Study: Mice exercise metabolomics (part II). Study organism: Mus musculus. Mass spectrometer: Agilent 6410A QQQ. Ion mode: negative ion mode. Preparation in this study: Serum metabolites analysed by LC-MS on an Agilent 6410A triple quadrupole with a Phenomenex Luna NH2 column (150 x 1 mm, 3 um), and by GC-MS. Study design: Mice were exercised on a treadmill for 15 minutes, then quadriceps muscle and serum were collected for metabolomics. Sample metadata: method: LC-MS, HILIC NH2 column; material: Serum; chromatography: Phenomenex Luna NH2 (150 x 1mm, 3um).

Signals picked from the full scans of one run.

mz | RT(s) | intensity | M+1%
215.096 | 7 | 1.5e3 | -
225.083 | 12 | 1.3e3 | -
173.084 | 12 | 1.2e3 | -
215.099 | 14 | 1.5e3 | -
181.002 | 14 | 1.2e3 | -
421.221 | 14 | 1.1e3 | -
419.213 | 15 | 1.2e3 | -
241.223 | 17 | 2.7e3 | -
210.919 | 17 | 1.8e3 | -
253.023 | 17 | 1.2e3 | -
361.191 | 17 | 1.0e3 | -
391.206 | 19 | 1.3e3 | -
361.184 | 19 | 1.1e3 | -
241.115 | 20 | 1.5e3 | -
253.028 | 21 | 1.2e3 | -
180.998 | 21 | 1.1e3 | -
317.165 | 23 | 1.8e3 | -
343.175 | 23 | 1.1e3 | -
505.268 | 23 | 1.1e3 | -
204.920 | 24 | 1.2e3 | -
247.066 | 25 | 3.5e3 | -
173.046 | 26 | 1.3e3 | -
317.160 | 28 | 1.5e3 | -
241.115 | 28 | 1.5e3 | -
477.243 | 28 | 1.1e3 | -
213.190 | 29 | 1.1e3 | -
255.030 | 30 | 1.5e3 | -
253.024 | 31 | 1.3e3 | -
299.151 | 31 | 1.0e3 | -
256.239 | 32 | 3.4e3 | -
333.162 | 32 | 2.0e3 | -
329.166 | 32 | 1.2e3 | -
265.151 | 33 | 2.3e3 | -
257.062 | 33 | 1.2e3 | -
177.047 | 34 | 2.5e3 | -
180.995 | 34 | 1.1e3 | -
275.114 | 35 | 1.6e3 | -
389.194 | 35 | 1.6e3 | -
473.274 | 35 | 1.2e3 | -
271.103 | 36 | 2.0e3 | -
215.096 | 36 | 1.5e3 | -
269.251 | 37 | 1.9e3 | -
435.224 | 37 | 1.0e3 | -
419.210 | 38 | 1.1e3 | -
449.230 | 39 | 1.1e3 | -
143.073 | 40 | 1.1e3 | -
194.946 | 42 | 2.8e3 | -
359.181 | 42 | 1.2e3 | -
361.193 | 42 | 1.2e3 | -
447.236 | 42 | 1.2e3 | -
286.108 | 42 | 1.2e3 | -
431.226 | 42 | 1.1e3 | -
241.222 | 43 | 3.4e3 | -
269.252 | 43 | 2.0e3 | -
435.232 | 43 | 1.2e3 | -
188.946 | 44 | 2.0e3 | -
213.190 | 44 | 1.2e3 | -
132.942 | 44 | 1.2e3 | -
156.956 | 46 | 2.0e3 | -
230.993 | 46 | 1.0e3 | -
232.927 | 47 | 2.0e3 | -
185.090 | 48 | 1.5e3 | -
173.085 | 48 | 1.1e3 | -
433.232 | 50 | 1.1e3 | -
293.183 | 51 | 1.6e3 | -
155.953 | 51 | 1.2e3 | -
481.240 | 51 | 1.0e3 | -
188.944 | 52 | 1.7e3 | -
254.965 | 52 | 1.1e3 | -
256.242 | 53 | 3.3e3 | 16
209.075 | 53 | 2.0e3 | -
255.033 | 53 | 1.4e3 | -
391.205 | 53 | 1.4e3 | -
225.086 | 54 | 1.5e3 | -
329.169 | 54 | 1.3e3 | -
230.991 | 54 | 1.2e3 | -
211.069 | 54 | 1.0e3 | -
359.177 | 55 | 1.3e3 | -
489.270 | 55 | 1.2e3 | -
299.149 | 55 | 1.1e3 | -
285.052 | 57 | 2.0e3 | -
347.173 | 57 | 1.4e3 | -
447.235 | 57 | 1.4e3 | -
409.210 | 57 | 1.0e3 | -
194.945 | 58 | 3.0e3 | -
185.159 | 58 | 1.3e3 | -
180.998 | 58 | 1.2e3 | -
473.270 | 58 | 1.1e3 | -
232.929 | 59 | 2.0e3 | -
241.115 | 59 | 1.4e3 | -
187.100 | 59 | 1.0e3 | -
329.161 | 61 | 1.1e3 | -
289.081 | 61 | 1.0e3 | -
127.045 | 62 | 1.3e3 | -
253.025 | 62 | 1.2e3 | -
477.259 | 62 | 1.1e3 | -
156.958 | 63 | 2.2e3 | -
431.233 | 63 | 1.1e3 | -
421.217 | 64 | 1.3e3 | -
269.055 | 64 | 1.2e3 | -
